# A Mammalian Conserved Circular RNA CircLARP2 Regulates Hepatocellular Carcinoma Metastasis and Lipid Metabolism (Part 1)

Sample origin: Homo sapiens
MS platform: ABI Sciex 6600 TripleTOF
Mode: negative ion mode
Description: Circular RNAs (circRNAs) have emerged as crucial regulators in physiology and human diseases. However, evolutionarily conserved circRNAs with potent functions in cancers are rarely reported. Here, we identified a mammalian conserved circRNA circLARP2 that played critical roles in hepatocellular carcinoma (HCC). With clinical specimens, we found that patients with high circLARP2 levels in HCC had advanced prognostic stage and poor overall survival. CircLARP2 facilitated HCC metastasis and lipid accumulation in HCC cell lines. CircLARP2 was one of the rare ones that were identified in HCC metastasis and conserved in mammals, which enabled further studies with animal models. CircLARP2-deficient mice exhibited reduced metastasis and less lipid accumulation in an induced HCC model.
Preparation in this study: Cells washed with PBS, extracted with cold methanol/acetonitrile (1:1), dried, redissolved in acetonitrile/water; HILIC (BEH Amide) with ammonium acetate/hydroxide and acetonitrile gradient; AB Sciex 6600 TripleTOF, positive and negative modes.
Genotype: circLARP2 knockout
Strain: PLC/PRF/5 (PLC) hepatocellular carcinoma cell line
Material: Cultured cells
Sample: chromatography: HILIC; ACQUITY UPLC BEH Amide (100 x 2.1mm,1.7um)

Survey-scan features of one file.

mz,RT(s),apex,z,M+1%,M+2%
892.6847,817,1.9e5,1,66,-
934.6548,817,1.9e5,1,73,-
900.7174,817,1.6e5,1,49,-
841.5720,817,1.4e5,-,-,-
1028.5459,817,1.3e5,1,62,-
1022.5289,817,1.2e5,1,36,-
1004.6640,817,1.2e5,1,54,-
918.5859,817,1.1e5,-,-,-
606.5856,818,1.0e6,1,53,9
720.5791,818,3.6e5,1,47,-
786.6050,818,3.2e5,1,49,-
1397.8941,818,3.0e5,1,88,32
1034.7321,820,2.0e5,-,-,-
1180.7353,820,2.0e5,1,76,-
836.6189,820,1.8e5,1,63,-
1465.8794,820,1.3e5,1,55,-
734.4998,820,1.2e5,-,-,-
634.5801,820,1.1e5,-,-,-
1040.6243,820,1.0e5,-,-,-
998.7557,821,1.1e6,1,65,26
692.6228,821,9.0e5,1,46,14
1112.7487,821,8.4e5,1,62,23
942.6898,821,7.2e5,1,57,14
978.6512,821,5.3e5,1,56,23
864.6741,821,4.5e5,1,59,-
1235.8407,821,2.5e5,1,70,-
1024.6476,821,1.5e5,1,54,-
694.5957,821,1.5e5,-,-,-
658.6174,821,1.3e5,1,58,-
1554.2699,821,1.3e5,1,111,57
646.6169,821,1.3e5,1,52,-
1046.6395,821,1.2e5,-,-,-
899.6988,821,1.2e5,-,-,-
806.6118,822,1.2e6,1,48,28
704.6231,822,9.0e5,1,50,14
956.6606,822,5.3e5,1,53,23
682.6000,822,3.9e5,1,59,-
636.5961,822,3.8e5,-,-,-
1191.7863,822,1.3e5,1,85,-
1165.7712,822,1.2e5,1,59,-
